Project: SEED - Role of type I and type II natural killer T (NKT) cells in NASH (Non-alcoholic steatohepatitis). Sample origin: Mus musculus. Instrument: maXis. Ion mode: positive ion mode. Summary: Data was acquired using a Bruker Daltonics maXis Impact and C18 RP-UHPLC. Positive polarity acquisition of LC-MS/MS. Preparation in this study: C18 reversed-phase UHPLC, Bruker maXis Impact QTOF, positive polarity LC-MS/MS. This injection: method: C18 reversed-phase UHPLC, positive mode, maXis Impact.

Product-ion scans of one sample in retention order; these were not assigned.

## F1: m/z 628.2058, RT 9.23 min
73.0481/11%, 223.0671/57%, 224.0665/11%, 225.0476/25%, 285.0139/44%, 299.0683/53%, 300.0699/19%, 355.0762/100%, 356.0789/36%, 357.0747/16%, 359.0356/28%, 360.0364/11%, 371.1078/26%, 429.0965/10%

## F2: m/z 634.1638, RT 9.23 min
223.0659/7%, 224.0682/9%, 225.0644/13%, 226.9558/14%, 300.0693/9%, 301.0680/16%, 356.0689/12%, 357.0756/21%, 358.0709/14%, 359.0673/8%, 360.0329/9%, 361.0280/9%, 631.4084/9%, 634.1628/100%

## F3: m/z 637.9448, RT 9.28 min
87.0459/100%, 90.9787/11%, 117.0928/16%, 145.0853/8%, 158.9664/10%, 200.1254/9%, 203.1319/25%, 226.9569/22%, 322.8772/14%, 390.8553/9%, 533.3424/10%, 617.4206/26%, 635.1620/33%

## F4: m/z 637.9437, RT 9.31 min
87.0461/100%, 117.0914/15%, 145.0910/7%, 200.1270/7%, 203.1316/22%, 226.9564/7%, 261.1757/6%, 322.8733/8%, 341.1928/7%, 417.2547/8%, 617.4158/20%, 617.9309/10%, 635.1526/13%, 636.1519/7%

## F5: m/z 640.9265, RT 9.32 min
87.0452/35%, 203.1318/10%, 341.2000/4%, 399.2398/3%, 417.2576/5%, 457.2839/3%, 475.2937/3%, 533.3254/3%, 588.8994/3%, 617.4161/10%, 617.9271/9%, 618.4188/3%, 618.9263/3%, 640.9247/100%

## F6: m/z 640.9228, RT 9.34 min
59.0498/2%, 87.0458/32%, 203.1318/7%, 204.1388/3%, 261.1768/2%, 341.2031/2%, 380.8308/3%, 417.2613/4%, 460.8201/3%, 617.4200/7%, 617.9194/6%, 618.4219/5%, 640.9238/100%

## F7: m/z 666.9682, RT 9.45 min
87.0461/100%, 117.0931/12%, 145.0897/10%, 203.1334/21%, 341.2024/8%, 417.2635/9%, 475.3002/9%, 646.4382/19%, 646.9351/7%

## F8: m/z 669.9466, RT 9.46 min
81.0326/2%, 87.0458/29%, 145.0865/3%, 203.1320/4%, 359.2137/2%, 417.2564/4%, 646.4410/9%, 646.9479/4%, 647.4346/2%, 649.4124/2%, 669.9476/100%

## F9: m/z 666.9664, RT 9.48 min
87.0466/100%, 99.0799/12%, 117.0931/16%, 145.0896/10%, 175.1366/9%, 200.1269/17%, 203.1328/35%, 226.9590/6%, 233.1802/7%, 261.1750/9%, 399.2467/11%, 417.2532/8%, 646.4479/19%, 646.9416/20%

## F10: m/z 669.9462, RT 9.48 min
87.0463/24%, 88.0489/3%, 200.1326/3%, 203.1342/6%, 255.1620/3%, 341.1985/3%, 417.2484/3%, 533.3370/3%, 573.3718/2%, 617.4189/2%, 617.9136/2%, 646.4439/9%, 646.9460/5%, 669.9474/100%

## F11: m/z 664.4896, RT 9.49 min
81.0322/6%, 87.0456/100%, 115.0757/6%, 117.0904/7%, 145.0900/12%, 175.1371/9%, 203.1329/14%, 233.1755/6%, 261.1737/11%, 417.2571/11%, 533.3369/8%, 591.3727/6%, 646.4367/9%, 649.4185/9%

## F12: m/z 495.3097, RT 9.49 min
90.9783/9%, 158.9684/25%, 184.8927/12%, 226.9590/12%, 495.3117/100%

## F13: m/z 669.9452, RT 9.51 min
87.0460/29%, 145.0906/3%, 158.9727/2%, 200.1286/3%, 203.1338/6%, 261.1747/2%, 417.2531/3%, 475.3017/3%, 533.3479/4%, 591.3849/4%, 646.4409/8%, 646.9405/5%, 649.4236/3%, 669.9464/100%

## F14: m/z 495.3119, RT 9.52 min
90.9788/48%, 158.9691/36%, 184.8975/16%, 226.9610/25%, 495.3138/100%

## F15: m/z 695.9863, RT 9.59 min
87.0462/100%, 88.0493/15%, 117.0922/21%, 175.1396/20%, 216.9340/18%, 226.9569/26%, 675.4633/27%

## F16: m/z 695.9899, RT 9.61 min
81.0331/7%, 87.0459/100%, 117.0939/18%, 145.0884/9%, 175.1374/11%, 200.1259/13%, 203.1323/29%, 233.1827/9%, 258.1713/6%, 417.2522/9%, 475.2982/9%, 591.3858/9%, 675.4716/20%, 675.9598/12%

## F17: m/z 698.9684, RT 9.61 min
87.0462/22%, 117.0937/3%, 145.0906/3%, 200.1249/2%, 203.1307/6%, 226.9584/5%, 261.1761/4%, 341.1971/2%, 417.2555/5%, 475.2950/3%, 533.3453/2%, 675.4661/8%, 675.9666/3%, 698.9675/100%

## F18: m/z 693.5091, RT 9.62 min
87.0460/100%, 117.0946/9%, 145.0901/6%, 157.1292/7%, 175.1373/10%, 203.1334/25%, 226.9553/16%, 261.1699/8%, 417.2620/10%, 444.7885/7%, 533.3277/6%, 591.3810/7%, 675.4661/10%, 691.4738/23%

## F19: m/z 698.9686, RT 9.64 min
87.0460/25%, 157.1290/2%, 203.1326/5%, 226.9568/2%, 229.1488/2%, 261.1722/2%, 319.2203/2%, 399.2411/2%, 417.2557/4%, 649.4276/2%, 675.4609/6%, 675.9714/5%, 676.4644/2%, 698.9697/100%

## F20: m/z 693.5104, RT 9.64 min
87.0456/100%, 117.0951/10%, 145.0897/8%, 175.1377/9%, 200.1258/6%, 203.1315/16%, 226.9568/5%, 233.1799/5%, 261.1761/8%, 319.2186/6%, 417.2477/8%, 591.3740/5%, 675.4786/7%, 691.4733/13%

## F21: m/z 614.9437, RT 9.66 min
99.0827/32%, 157.1273/84%, 175.1394/24%, 215.1675/29%, 594.4160/24%, 594.9207/35%, 611.4012/40%, 611.9046/100%, 612.4115/37%

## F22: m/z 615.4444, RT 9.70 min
87.0467/36%, 115.0764/38%, 157.1266/100%, 240.9276/33%, 594.4156/42%, 594.9147/56%, 611.9026/85%, 612.4040/50%, 612.9074/40%

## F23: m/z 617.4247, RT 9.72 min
99.0815/7%, 157.1269/9%, 158.9655/6%, 393.9827/7%, 455.9957/6%, 476.0047/4%, 477.9990/5%, 540.0196/13%, 558.0378/6%, 573.3852/4%, 594.4220/6%, 594.9292/4%, 615.5961/13%, 617.4222/100%

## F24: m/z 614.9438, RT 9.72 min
87.0462/23%, 90.9799/14%, 99.0834/19%, 157.1268/34%, 216.9286/32%, 371.2516/13%, 444.7806/14%, 594.4130/29%, 594.9267/22%, 611.4111/29%, 611.9028/100%, 612.4023/26%, 612.8928/16%

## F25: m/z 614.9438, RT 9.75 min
87.0453/40%, 115.0794/25%, 157.1257/71%, 158.9679/20%, 384.7809/20%, 444.7816/18%, 594.4213/36%, 594.9149/18%, 611.4106/57%, 611.9035/100%, 612.4103/40%, 612.9109/25%

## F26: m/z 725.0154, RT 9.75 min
87.0462/100%, 88.0488/8%, 99.0836/9%, 117.0915/17%, 145.0914/20%, 175.1373/12%, 200.1268/14%, 203.1325/43%, 226.9556/8%, 229.1496/10%, 261.1763/19%, 457.2911/8%, 533.3536/9%, 649.4422/7%

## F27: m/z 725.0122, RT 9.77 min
81.0323/6%, 87.0459/100%, 115.0788/6%, 117.0935/15%, 145.0894/8%, 157.1264/5%, 200.1266/13%, 203.1327/28%, 258.1723/6%, 261.1770/5%, 341.2043/8%, 417.2585/6%, 704.4879/11%, 704.9847/10%

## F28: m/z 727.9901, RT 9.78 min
87.0459/31%, 200.1255/4%, 203.1321/12%, 261.1761/4%, 341.2027/2%, 417.2546/3%, 591.3866/3%, 704.4883/3%, 724.8262/11%, 725.1643/9%, 725.4996/9%, 725.8449/7%, 726.1737/3%, 727.9902/100%

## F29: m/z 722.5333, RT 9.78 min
87.0462/100%, 117.0943/16%, 145.0900/9%, 157.1255/6%, 175.1384/7%, 200.1258/12%, 203.1346/26%, 233.1807/9%, 261.1774/16%, 319.2239/6%, 341.1973/11%, 417.2524/8%, 533.3445/5%, 707.4728/6%

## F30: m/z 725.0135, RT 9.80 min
87.0456/100%, 117.0950/11%, 145.0895/10%, 175.1376/11%, 200.1281/7%, 203.1337/29%, 233.1806/8%, 261.1798/7%, 359.2123/6%, 417.2603/10%, 649.4393/5%, 704.4912/8%, 704.9894/9%, 707.4668/5%

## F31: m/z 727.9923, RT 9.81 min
87.0465/22%, 200.1277/3%, 203.1326/6%, 261.1765/4%, 319.2180/2%, 417.2555/2%, 704.4933/4%, 704.9868/3%, 705.4779/2%, 724.8307/7%, 725.1696/6%, 725.5019/7%, 725.8423/3%, 727.9924/100%

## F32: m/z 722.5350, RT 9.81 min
87.0458/100%, 99.0835/6%, 117.0938/20%, 145.0883/8%, 175.1379/7%, 200.1295/6%, 203.1343/45%, 204.1369/8%, 233.1831/10%, 255.1640/7%, 261.1753/14%, 319.2209/8%, 341.2036/6%, 417.2570/7%

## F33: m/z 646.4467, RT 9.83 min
157.1286/17%, 158.9722/5%, 216.9315/4%, 226.9591/5%, 623.4459/5%, 646.4443/100%

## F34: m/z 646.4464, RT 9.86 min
81.0347/4%, 99.0845/8%, 115.0823/3%, 157.1268/14%, 353.2403/3%, 400.8458/3%, 429.2931/4%, 623.4462/6%, 623.9430/5%, 646.4472/100%

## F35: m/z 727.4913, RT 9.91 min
81.0357/4%, 87.0460/30%, 200.1286/4%, 203.1339/7%, 226.9545/3%, 359.2110/3%, 388.8587/4%, 704.4843/5%, 704.9918/4%, 724.8295/20%, 725.1680/28%, 725.5021/29%, 725.8408/13%, 727.4915/100%

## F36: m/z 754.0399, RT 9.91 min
87.0464/100%, 117.0944/26%, 175.1368/19%, 203.1353/34%, 226.9582/12%, 457.2781/10%, 475.3097/10%, 733.5019/10%, 751.5469/13%

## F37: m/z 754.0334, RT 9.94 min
87.0465/100%, 117.0955/12%, 145.0907/5%, 157.1276/7%, 175.1386/10%, 200.1236/13%, 203.1339/23%, 204.1370/7%, 226.9591/6%, 261.1773/13%, 359.2077/5%, 533.3428/5%, 591.3827/6%, 734.0074/5%

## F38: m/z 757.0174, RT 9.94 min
87.0460/22%, 145.0910/4%, 200.1265/4%, 203.1327/7%, 204.1386/3%, 229.1467/3%, 261.1753/3%, 341.2036/3%, 417.2504/2%, 727.4833/2%, 733.5105/4%, 734.0159/2%, 754.0419/2%, 757.0151/100%

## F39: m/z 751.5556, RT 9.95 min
87.0461/100%, 99.0821/6%, 117.0941/14%, 145.0903/11%, 157.1272/6%, 175.1401/6%, 200.1259/9%, 203.1336/34%, 229.1516/5%, 233.1811/9%, 261.1767/16%, 475.2918/6%, 733.4995/6%, 749.5236/6%

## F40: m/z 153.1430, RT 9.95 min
98.0855/4%, 111.0952/5%, 125.1123/11%, 153.1423/100%

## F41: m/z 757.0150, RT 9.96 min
87.0463/32%, 145.0896/2%, 157.1254/2%, 200.1284/3%, 203.1336/9%, 204.1339/2%, 319.2231/2%, 341.1985/2%, 417.2589/2%, 475.2994/2%, 533.3421/2%, 733.5038/3%, 734.0113/2%, 757.0135/100%

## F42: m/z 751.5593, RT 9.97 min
87.0458/100%, 117.0932/16%, 145.0898/10%, 175.1383/14%, 200.1278/10%, 203.1326/51%, 204.1349/8%, 233.1796/10%, 261.1772/19%, 341.2019/11%, 399.2424/9%, 417.2537/11%, 533.3407/9%, 748.5048/10%

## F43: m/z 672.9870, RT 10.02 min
87.0471/12%, 99.0823/21%, 157.1276/67%, 158.9679/12%, 206.1447/19%, 371.2456/14%, 669.4421/71%, 669.9489/100%, 670.4530/45%, 670.9470/12%

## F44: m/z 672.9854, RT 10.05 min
90.9791/12%, 99.0822/23%, 117.0942/18%, 157.1268/76%, 206.1460/15%, 215.1694/22%, 302.8599/12%, 429.2903/20%, 623.4591/13%, 652.4599/38%, 652.9607/20%, 669.4452/68%, 669.9531/100%, 670.4425/28%

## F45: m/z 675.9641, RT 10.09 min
87.0462/6%, 157.1249/8%, 158.1329/3%, 158.9666/4%, 371.2493/3%, 429.2978/3%, 652.4637/7%, 652.9611/3%, 675.9673/100%

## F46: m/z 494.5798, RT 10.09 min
158.9667/13%, 184.8923/9%, 242.9206/4%, 270.3263/4%, 494.5770/100%

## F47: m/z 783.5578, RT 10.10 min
87.0458/100%, 117.0940/11%, 145.0894/7%, 175.1379/11%, 200.1267/9%, 203.1330/23%, 233.1799/11%, 261.1770/14%, 319.2162/8%, 417.2554/12%, 475.2960/6%, 762.5233/10%, 763.0292/5%, 783.5497/12%

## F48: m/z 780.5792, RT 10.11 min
87.0462/100%, 88.0504/7%, 117.0934/16%, 145.0898/14%, 175.1356/15%, 200.1291/16%, 203.1347/30%, 229.1463/9%, 233.1815/9%, 261.1737/12%, 319.2224/8%, 341.2027/7%, 399.2426/7%, 475.2981/8%

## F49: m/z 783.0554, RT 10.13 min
87.0461/100%, 117.0927/16%, 145.0903/12%, 157.1272/6%, 175.1394/9%, 200.1254/13%, 203.1337/37%, 204.1362/6%, 229.1454/8%, 261.1751/14%, 341.2002/6%, 417.2567/8%, 649.4259/8%, 763.0311/7%

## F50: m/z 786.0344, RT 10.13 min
87.0459/27%, 200.1280/5%, 203.1335/9%, 226.9545/2%, 229.1461/2%, 261.1738/4%, 417.2579/3%, 475.3044/2%, 762.5349/2%, 763.0227/2%, 783.0667/2%, 783.5493/4%, 783.8920/3%, 786.0362/100%

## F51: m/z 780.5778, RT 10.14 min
87.0458/100%, 117.0940/14%, 145.0900/19%, 175.1363/8%, 200.1271/14%, 203.1341/31%, 204.1384/6%, 229.1489/7%, 233.1818/6%, 261.1778/14%, 262.1802/6%, 359.2129/9%, 475.3022/6%, 515.3291/5%

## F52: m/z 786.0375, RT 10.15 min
87.0461/25%, 145.0891/5%, 200.1274/4%, 203.1329/8%, 261.1756/4%, 341.1997/2%, 417.2574/3%, 475.2990/2%, 533.3362/2%, 762.5266/4%, 763.0329/2%, 783.0477/2%, 783.5560/4%, 786.0374/100%

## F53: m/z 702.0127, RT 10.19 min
87.0477/14%, 90.9783/11%, 99.0823/16%, 117.0937/10%, 157.1264/49%, 158.9712/25%, 215.1668/24%, 216.9267/11%, 226.9551/47%, 233.1784/14%, 698.4607/58%, 698.9668/100%, 699.4664/41%, 699.9583/13%

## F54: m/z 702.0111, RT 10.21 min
90.9796/12%, 99.0825/19%, 117.0936/24%, 157.1271/66%, 158.9700/22%, 206.1474/20%, 215.1693/16%, 226.9561/37%, 371.2482/13%, 681.9792/13%, 698.4715/79%, 698.9665/100%, 699.4725/21%, 700.4805/12%

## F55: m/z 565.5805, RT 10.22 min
90.9770/13%, 158.9689/28%, 226.9570/34%, 281.3018/13%, 282.2870/91%, 283.2904/21%, 299.3123/43%, 309.3339/17%, 310.3192/100%, 311.3187/22%, 327.3443/33%, 328.3520/9%, 563.3831/14%, 565.5853/13%

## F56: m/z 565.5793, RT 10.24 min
158.9694/28%, 226.9580/27%, 281.3044/14%, 282.2872/100%, 283.2880/12%, 299.3133/19%, 309.3316/13%, 310.3185/93%, 311.3223/22%, 327.3470/19%, 328.3488/8%, 562.3400/9%, 563.3425/6%, 565.5783/10%

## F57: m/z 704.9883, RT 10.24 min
81.0320/3%, 87.0457/3%, 90.9794/3%, 99.0825/3%, 157.1280/20%, 158.9689/4%, 177.1230/4%, 184.8952/3%, 206.1453/3%, 226.9581/21%, 371.2464/5%, 429.2977/4%, 681.4745/8%, 704.9880/100%

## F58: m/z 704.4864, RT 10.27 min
90.9798/4%, 157.1257/15%, 158.9653/3%, 177.1257/4%, 226.9585/37%, 362.9352/4%, 681.4807/7%, 704.4847/100%

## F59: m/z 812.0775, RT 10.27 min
87.0460/100%, 117.0945/23%, 145.0901/10%, 175.1366/16%, 200.1273/15%, 203.1340/50%, 216.9266/10%, 229.1478/11%, 233.1800/10%, 261.1740/25%, 319.2229/7%, 417.2590/10%, 792.0542/8%, 812.0787/12%

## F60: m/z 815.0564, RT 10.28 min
87.0461/25%, 145.0910/3%, 200.1275/6%, 203.1327/11%, 229.1517/2%, 261.1751/4%, 319.2212/3%, 341.2022/2%, 417.2559/3%, 791.5436/3%, 812.0796/4%, 812.5829/2%, 813.0799/2%, 815.0573/100%
